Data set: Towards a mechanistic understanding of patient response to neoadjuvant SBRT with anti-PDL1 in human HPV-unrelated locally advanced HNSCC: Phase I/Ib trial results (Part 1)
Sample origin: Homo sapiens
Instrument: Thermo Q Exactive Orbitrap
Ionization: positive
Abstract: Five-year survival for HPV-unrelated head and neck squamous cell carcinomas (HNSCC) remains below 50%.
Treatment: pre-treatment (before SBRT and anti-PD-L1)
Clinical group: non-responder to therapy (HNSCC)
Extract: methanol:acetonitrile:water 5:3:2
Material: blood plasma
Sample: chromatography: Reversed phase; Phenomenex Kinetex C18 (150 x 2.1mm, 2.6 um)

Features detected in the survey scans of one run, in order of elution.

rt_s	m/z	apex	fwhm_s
112	198.149	9.1e4	2
112	112.051	6.4e4	6
112	111.021	1.8e5	10
112	302.232	1.8e5	3
112	100.040	1.0e5	8
112	255.232	9.1e4	9
112	718.278	8.1e4	3
112	479.189	7.7e4	1
112	85.040	7.3e4	4
112	130.123	5.9e4	6
112	133.086	5.7e4	7
112	158.118	5.6e4	3
112	233.077	5.0e4	5
112	227.128	4.7e4	2
113	190.071	2.1e5	8
113	69.046	1.6e5	8
113	90.092	1.4e5	7
113	83.081	1.2e5	5
113	99.056	1.0e5	7
113	135.117	9.3e4	8
113	85.068	9.3e4	3
113	199.180	7.5e4	7
113	211.133	5.2e4	7
113	209.154	4.7e4	2
113	145.122	4.5e4	2
113	538.149	4.3e4	3
113	155.070	4.1e4	2
113	180.102	3.9e4	3
113	146.060	2.3e5	4
113	342.015	1.7e5	7
113	223.988	1.6e5	9
113	128.107	1.4e5	6
113	127.112	1.3e5	6
113	199.169	1.3e5	4
113	82.639	1.2e5	4
113	240.180	1.1e5	6
113	89.060	1.1e5	7
113	584.205	1.0e5	6
113	223.169	9.7e4	4
113	583.207	9.6e4	7
113	454.292	8.4e4	4
113	149.045	8.3e4	6
113	195.138	8.0e4	6
113	524.307	8.0e4	3
113	295.227	7.6e4	10
113	99.045	7.4e4	9
113	212.201	7.4e4	3
113	657.226	7.3e4	4
113	94.066	6.7e4	5
113	132.531	5.8e4	6
113	179.143	5.6e4	2
113	197.117	5.6e4	7
113	194.081	5.2e4	2
113	509.189	5.1e4	3
113	196.154	5.0e4	2
113	358.258	4.9e4	3
113	186.149	4.1e4	3
113	125.060	3.9e4	2
113	150.091	3.9e4	3
113	196.126	3.7e4	7
113	176.071	2.3e5	3
113	344.014	1.3e5	8
113	107.071	1.2e5	4
113	464.131	9.0e4	9
113	167.107	8.7e4	5
113	309.227	8.0e4	3
113	509.379	6.2e4	7
113	478.292	5.8e4	7
113	167.056	5.4e4	3
113	207.159	5.2e4	3
113	490.207	4.9e4	2
113	281.247	4.8e4	7
113	120.081	4.7e4	7
113	520.139	4.6e4	4
114	103.051	1.1e5	10
114	174.012	6.2e4	2
114	100.051	4.9e4	6
114	87.045	4.6e4	8
114	81.018	3.9e4	7
114	585.270	2.5e5	3
114	142.123	1.2e5	6
114	85.068	1.1e5	3
114	82.066	9.1e4	10
114	283.263	9.0e4	7
114	282.170	7.8e4	2
114	139.112	7.2e4	7
114	629.400	6.5e4	2
114	73.048	6.2e4	4
114	98.072	6.0e4	5
114	219.101	2.2e5	3
114	75.101	1.9e5	10
114	191.107	1.5e5	3
114	85.085	1.2e5	12
114	204.102	7.1e4	3
114	211.169	6.9e4	4
114	350.232	5.8e4	3
114	201.112	5.4e4	4
114	450.321	4.6e4	5
115	380.256	7.2e4	9
115	537.149	7.0e4	8
115	230.175	6.2e4	3
115	162.076	4.2e4	6
115	178.086	1.6e5	2
115	130.159	9.3e4	10
115	89.069	5.7e4	9
115	235.169	5.1e4	2
115	239.164	4.6e4	4
115	181.026	3.6e4	5
115	510.355	2.4e5	10
115	328.248	2.2e5	3
115	508.376	2.1e5	9
115	98.985	1.7e5	5
115	785.649	1.7e5	8
115	140.011	1.6e5	4
115	81.046	1.5e5	12
115	155.047	1.4e5	3
115	482.324	1.4e5	5
115	159.117	1.4e5	2
115	730.593	1.2e5	8
115	116.053	8.2e4	9
115	504.308	7.7e4	4
115	149.060	7.6e4	4
115	212.164	7.5e4	3
115	129.127	6.9e4	3
115	88.113	6.5e4	9
115	163.075	6.2e4	3
115	269.211	6.0e4	7
115	115.076	5.2e4	7
115	166.026	5.0e4	2
115	177.127	4.8e4	2
115	111.092	4.8e4	7
115	188.128	4.5e4	5
115	156.065	4.3e4	4
115	182.081	4.1e4	2
115	141.127	4.0e4	6
116	702.562	3.1e5	8
116	811.667	1.7e5	9
116	190.086	1.7e5	3
116	130.065	1.6e5	5
116	468.308	1.5e5	7
116	759.635	1.2e5	9
116	226.216	1.1e5	4
116	801.618	8.3e4	9
116	790.559	7.5e4	6
116	382.271	6.8e4	5
116	500.276	6.2e4	4
116	111.081	6.1e4	8
116	127.016	4.9e4	2
116	227.128	4.8e4	2
116	118.032	4.6e4	7
116	281.138	4.4e4	2
116	122.097	4.4e4	7
116	768.585	4.3e4	8
116	280.163	3.7e4	2
116	204.087	3.6e4	2
116	124.051	3.5e4	5
116	736.575	1.2e5	9
116	95.061	1.1e5	11
116	814.687	1.0e5	8
116	746.567	7.5e4	10
116	255.159	5.1e4	3
116	456.194	4.8e4	1
116	216.196	4.8e4	3
116	731.540	4.7e4	8
116	150.128	4.6e4	7
116	117.070	4.0e4	4
116	256.263	3.6e4	6
117	171.149	3.1e5	4
117	83.040	1.3e5	5
117	146.980	1.1e5	15
117	85.068	9.9e4	3
117	811.602	8.8e4	11
117	171.138	7.2e4	9
117	185.077	6.6e4	7
117	340.248	6.1e4	3
117	298.082	5.0e4	5
117	527.379	4.7e4	5
117	118.123	4.4e4	4
117	229.143	3.6e4	3
117	225.185	3.2e4	5
117	244.190	2.7e5	4
117	466.316	2.6e5	3
117	343.787	1.5e5	8
117	757.556	1.4e5	9
117	776.607	1.2e5	11
117	812.671	1.1e5	6
117	347.221	8.7e4	3
117	330.263	8.0e4	3
117	767.576	7.7e4	8
117	566.321	7.2e4	4
117	158.154	5.8e4	8
117	299.258	5.4e4	7
117	799.667	5.0e4	6
117	315.264	4.4e4	3
117	792.589	4.2e4	9
117	791.561	4.1e4	2
117	558.290	4.0e4	2
117	797.586	3.0e4	7
117	131.534	8.0e4	10
117	139.988	3.0e4	3
118	83.082	1.2e5	6
118	166.026	4.3e4	5
118	725.556	4.1e4	7
118	311.221	3.8e4	5
118	134.060	3.4e4	5
118	315.133	3.3e4	3
118	245.211	3.1e4	3
118	371.316	2.5e4	4
118	542.323	2.9e5	5
118	342.264	2.5e5	3
118	689.558	2.5e5	8
118	729.589	2.4e5	8
118	789.615	2.0e5	10
118	480.344	1.9e5	5
118	240.232	1.7e5	4
118	766.573	1.6e5	10
118	502.292	1.6e5	7
118	813.683	1.6e5	10
118	105.043	1.4e5	11
118	251.128	1.3e5	4
118	125.000	1.3e5	8
118	255.206	1.2e5	3
118	480.308	9.6e4	4
118	227.200	9.4e4	4
118	730.538	9.1e4	11
118	570.355	8.6e4	6
118	169.122	8.4e4	11
118	133.101	8.1e4	5
118	746.604	8.0e4	6
118	329.270	8.0e4	5
118	342.277	7.9e4	5
118	835.603	7.8e4	7
118	217.105	7.8e4	1
118	146.117	7.3e4	4
118	770.566	7.3e4	5
118	209.117	7.1e4	4
118	804.550	6.8e4	5
118	772.583	6.4e4	6
118	812.613	6.4e4	9
118	731.602	6.0e4	8
118	534.295	5.9e4	6
118	462.196	5.9e4	2
118	232.191	5.8e4	3
118	302.215	5.4e4	3
118	137.096	5.3e4	8
118	108.081	5.2e4	3
118	209.153	5.0e4	6
118	144.138	4.8e4	9
118	235.206	4.2e4	3
118	456.331	3.7e4	2
118	190.050	3.5e4	4
118	172.152	3.3e4	3
118	99.081	3.2e4	5
118	207.174	3.1e4	5
118	706.537	7.1e4	9
118	768.552	4.3e4	10
118	215.164	3.1e4	6
118	235.133	3.1e4	3
118	173.078	3.1e4	5
119	144.982	2.6e5	16
119	151.112	1.3e5	5
119	123.117	6.8e4	8
119	197.153	5.5e4	8
119	161.132	2.9e4	4
119	167.143	2.9e4	2
119	243.159	2.6e4	3
119	214.180	1.1e5	4
119	796.582	6.1e4	7
119	83.487	1.2e5	5
119	194.525	4.4e4	4
119	105.111	4.4e4	5
119	790.618	4.3e4	6
119	794.603	3.9e4	6
119	83.045	2.8e4	3
119	374.222	2.3e4	2
119	83.033	2.2e4	4
119	199.133	2.2e4	3
120	834.599	1.2e5	10
120	482.360	1.2e5	10
120	744.553	8.8e4	9
120	279.232	3.4e4	4
120	813.617	3.2e4	6
120	775.568	2.2e4	3
120	810.596	2.2e5	9
120	230.248	1.6e5	6
120	344.279	1.6e5	4
120	322.186	1.4e5	3
120	800.614	1.4e5	9
120	254.248	1.3e5	5
120	356.279	1.2e5	4
120	162.625	1.0e5	2
120	400.196	9.9e4	4
120	478.330	9.2e4	4
120	331.247	8.7e4	4
120	550.386	8.5e4	2
120	277.128	8.3e4	4
120	163.112	7.9e4	4
120	368.279	7.2e4	3
120	203.091	6.6e4	3
120	297.242	6.4e4	9
120	832.583	5.9e4	9
120	197.165	5.4e4	2
120	503.295	5.2e4	6
120	448.305	5.1e4	7
120	313.237	4.9e4	5
120	163.075	4.7e4	4
120	365.159	4.7e4	4
120	157.050	4.0e4	2
120	338.341	3.9e4	4
120	149.045	3.7e4	2
120	272.258	3.7e4	3
120	742.572	3.5e4	6
120	225.138	3.4e4	5
120	737.577	3.4e4	2
120	747.607	3.2e4	4
120	183.149	3.0e4	2
120	423.288	2.6e4	3
120	461.216	2.4e4	2
120	391.284	2.4e4	3
120	83.040	1.3e5	2
120	155.143	3.5e4	7
120	800.579	2.9e4	4
120	83.076	2.6e4	5
120	793.592	2.4e4	5
121	86.061	5.4e4	2
121	437.176	1.2e5	4
121	82.639	1.1e5	4
121	336.278	3.3e4	5
121	239.128	3.0e4	3
121	136.022	2.9e4	5
121	455.295	2.8e4	3
121	802.592	2.7e4	3
121	836.607	2.7e4	5
121	478.319	2.3e4	3
121	772.618	1.8e4	3
121	174.128	1.7e4	6
122	85.077	1.2e5	1
122	124.039	8.0e4	3
122	773.587	2.3e4	3
122	103.132	2.2e4	3
122	102.075	2.1e4	3
122	221.154	1.4e4	3
122	526.292	2.4e5	7
122	224.063	1.3e5	4
122	454.292	1.1e5	6
122	264.090	1.0e5	2
122	82.638	7.1e4	1
122	83.487	7.0e4	1
122	233.111	4.9e4	3
122	273.253	4.2e4	2
122	771.570	3.2e4	5
122	193.159	2.7e4	5
122	246.152	2.7e4	4
122	319.226	2.6e4	3
122	809.650	2.5e4	1
122	207.032	2.4e4	3
122	255.159	2.1e4	3
122	347.015	2.0e4	2
122	213.102	1.9e4	2
122	255.251	1.7e4	2
122	381.986	1.7e4	2
122	610.183	1.6e4	3
122	169.159	1.4e4	3
122	156.991	1.4e4	4
122	225.043	1.4e4	3
122	194.154	1.2e4	7
122	259.190	2.2e4	3
122	747.571	2.0e4	4
122	137.096	1.4e4	3
123	269.258	1.5e5	4
123	191.164	1.1e5	3
123	225.060	8.1e4	4
123	370.295	8.1e4	3
123	109.065	4.8e4	3
123	224.067	4.5e4	3
123	195.174	3.6e4	3
123	115.112	3.5e4	2
123	438.179	2.6e4	3
123	236.222	1.9e4	3
123	125.082	1.4e4	3
123	215.128	1.2e4	3
123	138.091	1.0e4	2
123	271.242	5.3e4	4
123	177.164	3.2e4	5
123	280.096	3.1e4	4
123	597.363	8.4e3	3
124	302.305	2.7e4	3
124	269.138	1.9e4	3
125	251.127	1.7e5	3
125	209.117	7.3e4	3
125	268.263	6.1e4	5
125	192.138	3.1e4	3
125	530.233	2.3e4	3
125	371.298	2.2e4	2
125	472.303	2.0e4	3
125	798.538	1.5e4	13
125	541.213	1.4e4	3
125	139.988	1.2e4	2
125	277.216	1.1e4	2
125	344.289	1.0e4	4
